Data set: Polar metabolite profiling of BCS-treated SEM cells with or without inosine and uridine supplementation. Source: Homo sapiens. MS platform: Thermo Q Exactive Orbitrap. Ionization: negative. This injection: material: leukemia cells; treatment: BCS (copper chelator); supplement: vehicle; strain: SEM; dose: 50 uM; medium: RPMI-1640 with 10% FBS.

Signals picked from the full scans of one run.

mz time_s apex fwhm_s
234.922 1023 2.6e4 47
99.009 1025 3.9e5 16
77.970 1025 1.9e4 36
290.945 1025 1.8e4 30
175.017 1026 2.5e4 7
354.878 1028 3.5e4 60
123.021 1028 1.7e4 25
94.993 1031 1.8e5 162
90.028 1031 1.8e4 20
260.929 1031 1.7e4 45
213.187 1033 1.9e4 49
102.028 1033 1.7e4 16
178.052 1034 2.0e4 25
132.032 1035 1.7e4 10
111.010 1042 3.0e5 7
